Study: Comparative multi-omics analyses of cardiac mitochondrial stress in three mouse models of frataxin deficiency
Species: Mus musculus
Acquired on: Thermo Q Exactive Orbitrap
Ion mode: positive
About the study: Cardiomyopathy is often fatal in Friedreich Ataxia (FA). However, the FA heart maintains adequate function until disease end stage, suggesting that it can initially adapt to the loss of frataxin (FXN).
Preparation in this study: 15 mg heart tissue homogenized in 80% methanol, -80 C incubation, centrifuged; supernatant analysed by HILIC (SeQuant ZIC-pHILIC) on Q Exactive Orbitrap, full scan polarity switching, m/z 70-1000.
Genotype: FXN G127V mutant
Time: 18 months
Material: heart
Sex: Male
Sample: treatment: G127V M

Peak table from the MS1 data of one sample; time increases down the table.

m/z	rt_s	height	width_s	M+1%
239.150	697	3.2e4	10	-
207.124	697	3.1e4	303	-
254.069	699	1.7e5	14	-
466.099	699	7.0e4	7	-
341.027	699	5.5e4	9	-
148.004	699	4.7e4	27	-
337.561	699	4.4e4	9	-
239.128	699	3.3e4	34	-
420.332	699	3.3e4	30	-
319.045	700	2.0e5	7	-
303.067	700	1.4e5	7	24
442.186	700	1.1e5	14	-
325.049	700	7.0e4	9	-
207.078	700	3.9e4	69	-
836.177	700	3.6e4	9	-
347.229	701	1.9e5	15	-
271.104	701	1.2e5	26	-
452.083	701	6.3e4	7	-
421.112	701	6.0e4	8	-
533.079	701	5.8e4	11	-
281.098	701	5.1e4	8	-
122.077	701	3.6e4	78	-
560.162	701	3.2e4	16	-
172.133	701	2.8e4	20	-
178.050	701	2.6e4	22	-
134.039	702	8.3e4	10	-
319.120	702	7.3e4	27	-
115.050	702	5.1e4	48	-
213.018	702	4.3e4	13	-
150.058	702	3.9e4	94	-
291.069	702	3.9e4	11	-
316.079	702	3.5e4	15	-
147.070	702	2.9e4	19	-
234.097	702	2.8e4	6	-
175.071	704	1.4e5	11	-
138.074	704	9.9e4	59	-
330.553	704	6.9e4	6	-
273.119	704	5.7e4	11	-
663.143	704	5.4e4	11	-
277.047	704	5.1e4	15	-
122.086	704	4.0e4	50	-
179.012	704	3.3e4	13	-
154.005	704	3.2e4	26	-
178.036	704	2.4e4	8	-
157.061	705	3.3e5	13	-
289.052	705	2.9e5	11	15
74.024	705	2.0e5	13	-
267.082	705	7.9e4	8	-
135.042	705	5.9e4	10	-
149.081	705	2.5e4	8	-
156.027	706	2.0e5	10	-
438.067	706	1.3e5	11	-
422.089	706	1.1e5	10	-
289.064	706	7.7e4	8	-
424.077	706	4.3e4	9	-
557.116	706	4.3e4	8	-
257.062	706	4.0e4	14	-
482.031	706	3.7e4	8	-
460.049	706	3.7e4	10	-
273.039	706	3.7e4	14	-
249.108	706	3.3e4	10	-
169.986	706	3.2e4	11	-
323.002	706	2.9e4	5	-
311.034	707	1.7e5	13	17
327.011	707	1.6e5	14	-
298.101	707	1.4e5	10	-
254.045	707	1.1e5	17	-
638.214	707	1.1e5	14	31
291.040	707	6.9e4	13	-
247.129	707	6.2e4	11	-
446.060	707	5.5e4	10	-
219.098	707	5.3e4	21	-
216.036	707	4.9e4	18	-
471.148	707	4.5e4	15	-
134.038	707	4.0e4	9	-
259.051	707	3.9e4	13	-
328.075	707	3.9e4	11	-
165.102	707	2.8e4	9	-
290.085	707	2.8e4	10	-
175.108	707	2.6e4	18	-
184.097	707	2.5e4	34	-
189.066	707	2.4e4	12	-
212.022	707	2.4e4	6	-
250.051	709	1.6e5	25	-
333.028	709	1.2e5	13	-
256.093	709	7.6e4	14	-
204.134	709	5.8e4	14	-
212.053	709	4.8e4	10	-
280.103	709	4.4e4	14	-
492.125	709	3.7e4	16	-
275.135	709	3.5e4	10	-
193.983	709	3.1e4	10	-
219.035	709	2.8e4	10	-
271.045	710	5.7e4	10	-
142.948	710	3.3e4	14	-
190.071	710	3.1e4	13	-
355.010	710	2.9e4	8	-
522.203	711	2.3e5	24	22
232.141	711	1.4e5	17	-
169.058	711	1.1e5	10	-
318.202	711	8.3e4	13	-
204.087	711	7.1e4	15	-
323.145	711	5.5e4	19	-
199.044	711	5.0e4	9	-
218.125	711	4.4e4	14	-
238.017	711	3.8e4	8	-
235.081	711	3.7e4	26	-
261.121	711	3.0e4	13	-
332.095	713	2.0e5	10	-
146.165	713	1.5e5	41	-
151.087	713	1.5e5	31	-
189.160	713	1.1e5	18	-
336.078	713	5.3e4	6	-
199.991	713	4.2e4	10	-
324.046	713	3.7e4	15	-
164.055	713	3.3e4	12	-
263.061	714	4.7e4	8	-
320.065	714	3.4e4	5	-
325.113	714	2.6e4	12	-
216.985	715	2.9e5	8	-
290.146	715	9.0e4	13	-
333.169	715	8.6e4	28	-
190.119	715	8.1e4	14	-
284.086	715	7.2e4	10	-
222.005	715	5.5e4	6	-
295.150	715	4.3e4	23	-
270.148	715	4.2e4	24	-
173.092	715	3.1e4	32	-
182.093	715	3.0e4	345	-
205.118	715	2.9e4	9	-
470.144	716	2.4e5	20	-
219.134	716	2.3e5	15	10
205.082	716	2.0e5	18	-
276.155	716	1.5e5	14	-
326.102	716	1.1e5	13	-
542.068	716	6.6e4	14	-
562.096	716	6.0e4	11	-
410.980	716	3.6e4	6	-
186.087	716	3.2e4	54	-
258.011	716	3.1e4	5	-
388.998	718	2.0e5	17	-
194.102	718	1.8e5	29	-
382.981	718	9.7e4	16	-
302.064	718	8.7e4	15	-
298.036	718	4.8e4	15	-
274.092	718	4.5e4	10	-
282.035	718	3.5e4	10	-
404.963	718	3.2e4	14	-
170.081	718	3.1e4	32	-
252.108	718	3.0e4	20	-
167.118	718	2.8e4	22	-
306.059	719	1.7e5	13	-
561.014	719	1.1e5	14	-
252.073	719	8.8e4	11	-
173.012	719	5.5e4	11	-
368.993	719	4.0e4	11	-
539.016	719	3.5e4	11	-
406.091	719	3.2e4	14	-
176.092	720	1.7e5	46	-
470.048	720	1.3e5	17	-
284.053	720	6.5e4	17	-
367.004	720	6.4e4	16	-
310.132	720	3.1e4	14	-
188.092	720	3.1e4	22	-
242.079	721	2.5e5	10	-
260.053	721	1.8e5	11	-
257.000	721	7.2e4	19	-
184.090	721	6.1e4	46	-
277.139	721	5.9e4	11	-
530.019	721	5.8e4	14	-
250.998	721	5.0e4	14	-
380.112	721	4.4e4	8	-
156.066	721	4.3e4	23	-
680.049	721	3.8e4	10	-
234.097	721	3.8e4	19	-
164.092	721	3.7e4	245	-
191.111	721	3.6e4	39	-
390.962	721	3.5e4	10	-
142.032	721	3.4e4	13	-
427.078	721	3.3e4	9	-
467.127	721	3.3e4	8	-
75.055	721	3.3e4	345	-
274.069	721	3.2e4	8	-
152.038	721	3.2e4	24	-
161.092	721	3.0e4	141	-
151.050	721	2.8e4	47	-
733.022	721	2.4e4	8	-
336.022	723	3.2e5	14	-
220.082	723	3.1e5	11	10
214.048	723	2.8e5	13	-
255.065	723	2.8e5	15	-
247.094	723	2.4e5	16	-
508.037	723	1.7e5	13	-
164.008	723	1.7e5	16	-
486.054	723	1.7e5	10	-
335.135	723	1.3e5	15	22
517.049	723	1.0e5	10	-
455.059	723	9.7e4	10	-
539.032	723	9.0e4	13	-
205.035	723	8.8e4	18	-
554.996	723	7.4e4	14	-
320.074	723	6.7e4	10	-
425.022	723	6.0e4	11	-
262.140	723	5.9e4	33	-
477.041	723	5.6e4	11	-
176.067	723	5.3e4	13	-
231.027	723	5.0e4	13	-
312.016	723	4.6e4	19	-
174.076	723	4.5e4	49	-
276.084	723	4.4e4	10	-
380.123	723	4.2e4	10	-
210.977	723	4.2e4	9	-
396.161	723	4.1e4	10	-
396.084	723	4.0e4	8	-
358.004	723	3.9e4	15	-
727.009	723	3.6e4	9	-
372.046	723	3.5e4	6	-
394.028	723	3.3e4	9	-
179.082	723	3.2e4	353	-
696.015	723	3.0e4	8	-
162.066	723	2.8e4	330	-
658.068	723	2.8e4	8	-
318.130	723	2.7e4	8	-
353.020	723	2.6e4	9	-
218.079	724	1.7e5	10	-
235.093	724	1.1e5	13	-
253.008	724	9.4e4	14	-
293.021	724	7.5e4	18	-
116.011	724	7.4e4	14	-
296.038	724	5.9e4	18	-
155.010	724	4.5e4	16	-
353.114	724	4.0e4	13	-
284.197	724	4.0e4	40	-
524.001	724	3.3e4	10	-
133.076	724	3.1e4	186	-
174.113	724	2.7e4	22	-
324.129	725	3.3e5	13	17
701.099	725	6.5e4	11	-
251.994	725	4.3e4	18	-
247.048	725	3.3e4	24	-
248.053	725	2.9e4	8	-
230.096	725	2.9e4	18	-
124.051	725	2.4e4	26	-
450.128	727	1.9e5	15	19
191.066	727	1.7e5	15	-
582.062	727	6.6e4	15	-
508.171	728	9.9e4	15	-
184.028	728	6.5e4	14	-
274.103	728	4.2e4	10	-
153.139	728	3.3e4	357	-
732.093	728	3.0e4	6	-
472.110	728	3.0e4	9	-
187.071	728	2.8e4	6	-
125.090	728	2.8e4	19	-
466.063	729	5.5e4	12	-
519.040	729	5.0e4	9	-
114.070	729	4.4e4	79	-
467.154	729	4.0e4	11	-
267.024	729	3.3e4	29	-
337.041	729	2.9e4	8	-
134.060	729	2.4e4	11	-
497.057	730	1.1e5	12	-
293.098	730	9.1e4	14	-
339.070	730	7.9e4	14	-
771.116	730	3.1e4	5	-
353.062	732	2.7e5	12	-
406.039	732	1.8e5	10	-
384.057	732	1.6e5	10	-
176.055	732	7.2e4	14	-
315.059	733	1.2e5	14	-
315.080	733	8.3e4	12	-
223.075	733	6.1e4	14	-
375.044	733	4.7e4	10	-
334.090	733	4.5e4	14	-
184.046	733	2.9e4	27	-
106.086	733	2.7e4	28	-
342.070	734	1.2e5	14	-
536.079	734	9.0e4	10	-
347.025	734	7.3e4	13	-
345.250	734	6.3e4	17	-
600.051	734	4.4e4	12	-
516.083	734	3.8e4	9	-
558.062	734	3.4e4	8	-
564.099	734	3.3e4	5	-
559.107	734	3.2e4	13	-
110.071	734	2.5e4	23	-
213.016	734	2.4e4	10	-
423.079	735	3.1e5	10	9
216.015	735	1.2e5	13	-
445.061	735	7.5e4	10	45
195.017	735	6.0e4	12	-
114.063	735	3.8e4	14	-
519.128	735	3.4e4	8	-
622.034	735	3.0e4	10	-
122.078	735	2.6e4	51	-
234.025	737	3.2e5	13	-
322.074	737	1.2e5	14	-
213.040	737	9.6e4	13	-
569.056	737	8.6e4	17	-
468.126	737	6.7e4	10	-
237.996	737	4.4e4	10	-
752.073	737	3.9e4	8	-
285.121	737	3.8e4	14	-
173.129	737	3.3e4	94	-
194.033	737	3.3e4	9	-
639.073	738	2.4e5	10	18
278.087	738	2.2e5	14	-
260.197	738	1.6e5	18	-
327.029	738	8.7e4	15	-
423.131	738	6.4e4	13	-
661.056	738	6.0e4	10	-
247.140	738	4.8e4	34	-
732.078	738	3.6e4	8	-
850.108	738	3.0e4	6	-
210.113	738	2.8e4	24	-
438.172	738	2.6e4	9	-
855.067	739	1.0e5	13	28
279.072	739	5.9e4	28	-
684.120	739	4.2e4	12	-
615.155	741	1.5e5	13	-
389.132	741	7.7e4	15	-
510.028	741	6.8e4	15	-
291.702	741	4.1e4	13	-
158.165	741	3.9e4	21	-
263.124	741	3.7e4	12	-
877.047	741	3.6e4	12	-
452.085	741	3.1e4	6	-
245.042	742	3.0e5	17	-
472.001	742	6.8e4	14	-
491.033	742	6.5e4	17	-
262.069	742	5.9e4	15	-
194.048	742	4.4e4	13	-
262.051	742	3.4e4	15	-
668.079	742	3.3e4	8	-
819.125	742	3.0e4	8	-
507.011	742	2.9e4	13	-
287.064	742	2.5e4	12	-
161.129	743	5.0e4	14	-
183.062	743	4.6e4	60	-
405.009	743	4.4e4	14	-
287.100	743	2.8e4	20	-
210.076	743	2.4e4	17	-
333.169	744	7.8e4	21	-
263.031	744	7.0e4	14	-
416.373	744	7.0e4	66	-
177.087	744	6.2e4	22	-
217.166	744	5.2e4	19	-
270.148	744	4.4e4	21	-
166.054	744	4.1e4	22	-
227.223	744	3.7e4	60	-
616.158	744	3.4e4	9	-
237.054	744	2.9e4	5	-
164.067	744	2.4e4	8	-
625.116	746	2.1e5	14	21
422.036	746	6.6e4	14	-
222.005	746	3.2e4	18	-
323.109	746	3.1e4	12	-
335.074	747	2.1e5	14	-
630.072	747	1.5e5	14	23
684.256	747	7.2e4	26	-
309.166	747	6.3e4	14	-
652.054	747	3.5e4	8	-
255.009	747	2.4e4	9	-
205.155	748	1.0e5	10	-
469.050	748	7.4e4	11	-
484.277	748	5.6e4	15	-
874.098	748	3.9e4	10	-
612.181	748	3.1e4	15	-
795.114	750	3.1e4	5	-
346.041	751	9.1e4	20	-
776.084	751	8.7e4	10	-
367.135	751	3.8e4	13	-
188.056	751	3.3e4	12	-
248.087	751	3.2e4	15	-
357.056	751	2.8e4	9	-
379.128	751	2.7e4	5	-
292.103	751	2.5e4	6	-
217.107	751	2.4e4	9	-
195.003	752	9.9e4	23	-
243.144	752	8.5e4	18	-
490.074	752	6.8e4	10	-
447.033	752	6.7e4	10	-
697.101	752	6.4e4	10	-
250.092	752	5.7e4	24	-
344.085	752	3.3e4	8	-
490.995	752	2.9e4	6	-
521.068	752	2.8e4	6	-
120.081	752	2.7e4	321	-
270.064	752	2.7e4	13	-
487.117	753	3.1e5	13	19
247.094	753	2.2e5	19	-
168.066	753	1.2e5	11	-
364.100	753	9.9e4	14	-
226.038	753	3.8e4	11	-
212.085	753	3.0e4	52	-
178.073	753	2.9e4	24	-
191.066	755	2.5e5	13	-
221.077	755	6.5e4	11	-
218.077	755	5.6e4	10	-
97.028	755	4.9e4	15	-
